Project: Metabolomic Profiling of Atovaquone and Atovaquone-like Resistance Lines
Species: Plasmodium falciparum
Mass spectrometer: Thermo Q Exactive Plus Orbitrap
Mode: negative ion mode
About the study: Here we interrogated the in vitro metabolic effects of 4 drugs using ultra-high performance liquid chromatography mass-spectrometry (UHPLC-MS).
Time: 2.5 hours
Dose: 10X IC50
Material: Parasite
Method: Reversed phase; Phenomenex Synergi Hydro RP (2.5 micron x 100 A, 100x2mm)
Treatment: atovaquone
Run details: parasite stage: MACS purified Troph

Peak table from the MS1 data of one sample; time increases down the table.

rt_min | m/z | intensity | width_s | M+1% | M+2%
1.21 | 569.149 | 9.5e4 | 2 | - | -
1.22 | 268.104 | 5.4e5 | 2 | - | -
1.22 | 214.049 | 5.3e5 | 4 | - | -
1.22 | 114.020 | 4.4e5 | 3 | - | -
1.22 | 334.105 | 4.1e5 | 3 | - | -
1.22 | 205.083 | 4.0e5 | 4 | - | -
1.22 | 270.119 | 3.7e5 | 2 | - | -
1.22 | 228.099 | 3.1e5 | 6 | 15 | -
1.22 | 313.125 | 3.1e5 | 3 | - | -
1.22 | 348.121 | 3.0e5 | 2 | - | -
1.22 | 665.223 | 2.7e5 | 3 | 22 | -
1.22 | 579.175 | 2.6e5 | 3 | - | -
1.22 | 291.131 | 2.6e5 | 3 | - | -
1.22 | 254.088 | 2.4e5 | 3 | - | -
1.22 | 189.088 | 2.3e5 | 4 | - | -
1.22 | 277.115 | 2.3e5 | 3 | - | -
1.22 | 415.184 | 2.1e5 | 4 | - | -
1.22 | 307.115 | 1.9e5 | 3 | - | -
1.22 | 146.059 | 1.9e5 | 6 | - | -
1.22 | 421.116 | 1.8e5 | 3 | - | -
1.22 | 334.125 | 1.5e5 | 3 | - | -
1.22 | 407.101 | 1.5e5 | 2 | - | -
1.22 | 773.226 | 1.4e5 | 3 | - | -
1.22 | 159.077 | 1.4e5 | 5 | - | -
1.22 | 310.114 | 1.3e5 | 3 | - | -
1.22 | 232.094 | 1.3e5 | 6 | - | -
1.22 | 269.088 | 1.2e5 | 8 | - | -
1.22 | 305.079 | 1.1e5 | 3 | - | -
1.22 | 651.208 | 1.1e5 | 2 | - | -
1.22 | 237.023 | 1.0e5 | 7 | - | -
1.22 | 595.149 | 1.0e5 | 2 | - | -
1.22 | 390.132 | 9.8e4 | 5 | - | -
1.22 | 111.020 | 9.3e4 | 4 | - | -
1.23 | 127.051 | 6.4e5 | 5 | - | -
1.23 | 757.253 | 4.1e5 | 3 | 29 | -
1.23 | 316.117 | 3.9e5 | 7 | - | -
1.23 | 128.035 | 3.4e5 | 6 | - | -
1.23 | 413.171 | 2.9e5 | 4 | 16 | -
1.23 | 333.079 | 2.2e5 | 7 | - | -
1.23 | 89.024 | 2.0e5 | 3 | - | -
1.23 | 392.161 | 1.9e5 | 3 | - | -
1.23 | 219.099 | 9.3e4 | 5 | - | -
1.24 | 342.134 | 2.0e5 | 3 | - | -
1.24 | 443.182 | 1.9e5 | 5 | - | -
1.24 | 367.172 | 1.3e5 | 3 | - | -
1.24 | 237.015 | 1.2e5 | 2 | - | -
1.24 | 365.156 | 1.0e5 | 3 | - | -
1.24 | 470.193 | 9.5e4 | 4 | - | -
1.25 | 237.055 | 5.6e5 | 6 | 8 | -
1.25 | 494.194 | 2.3e5 | 5 | - | -
1.25 | 368.149 | 2.1e5 | 6 | - | -
1.25 | 236.573 | 1.8e5 | 10 | - | -
1.25 | 237.048 | 1.5e5 | 3 | - | -
1.25 | 397.182 | 1.4e5 | 5 | - | -
1.25 | 452.147 | 1.1e5 | 5 | - | -
1.25 | 93.971 | 9.8e4 | 9 | - | -
1.26 | 507.186 | 2.1e5 | 6 | 24 | -
1.26 | 545.213 | 1.3e5 | 7 | - | -
1.26 | 384.158 | 1.1e5 | 6 | - | -
1.26 | 240.084 | 1.1e5 | 8 | - | -
1.27 | 89.024 | 3.9e5 | 4 | - | -
1.27 | 453.202 | 1.8e5 | 5 | - | -
1.27 | 653.282 | 1.3e5 | 6 | - | -
1.28 | 185.093 | 5.9e5 | 3 | - | -
1.28 | 241.093 | 5.5e5 | 8 | 12 | -
1.28 | 161.045 | 4.4e5 | 9 | 11 | -
1.28 | 113.024 | 3.4e5 | 7 | - | -
1.28 | 119.035 | 3.3e5 | 9 | - | -
1.28 | 101.024 | 2.0e5 | 9 | - | -
1.28 | 149.045 | 1.7e5 | 15 | - | -
1.28 | 466.197 | 1.5e5 | 5 | - | -
1.28 | 737.267 | 1.1e5 | 6 | - | -
1.29 | 143.035 | 2.1e5 | 9 | - | -
1.29 | 356.150 | 9.1e4 | 6 | - | -
1.29 | 579.208 | 1.4e5 | 9 | - | -
1.29 | 389.160 | 1.2e5 | 9 | - | -
1.29 | 559.229 | 1.2e5 | 6 | - | -
1.30 | 477.176 | 2.8e5 | 7 | - | -
1.30 | 237.156 | 2.6e5 | 3 | - | -
1.30 | 337.017 | 1.7e5 | 8 | - | -
1.30 | 131.035 | 9.9e4 | 7 | - | -
1.30 | 136.006 | 9.1e4 | 8 | - | -
1.31 | 237.118 | 3.7e5 | 7 | - | -
1.31 | 237.027 | 1.5e5 | 4 | - | -
1.31 | 479.181 | 9.3e4 | 7 | - | -
1.33 | 89.024 | 3.4e5 | 12 | - | -
1.33 | 164.039 | 1.3e5 | 10 | - | -
1.33 | 237.134 | 1.0e5 | 10 | - | -
1.34 | 237.129 | 4.5e5 | 2 | - | -
1.34 | 447.165 | 1.7e5 | 9 | - | -
1.34 | 424.159 | 1.2e5 | 6 | - | -
1.35 | 237.055 | 5.6e5 | 7 | 9 | -
1.35 | 328.128 | 3.8e5 | 7 | 15 | -
1.35 | 217.048 | 1.3e5 | 11 | - | -
1.35 | 680.238 | 1.2e5 | 6 | - | -
1.35 | 242.041 | 1.0e5 | 8 | - | -
1.36 | 320.075 | 5.5e5 | 8 | 9 | -
1.36 | 799.275 | 2.1e5 | 5 | - | -
1.36 | 600.221 | 1.7e5 | 5 | - | -
1.36 | 301.117 | 1.5e5 | 5 | - | -
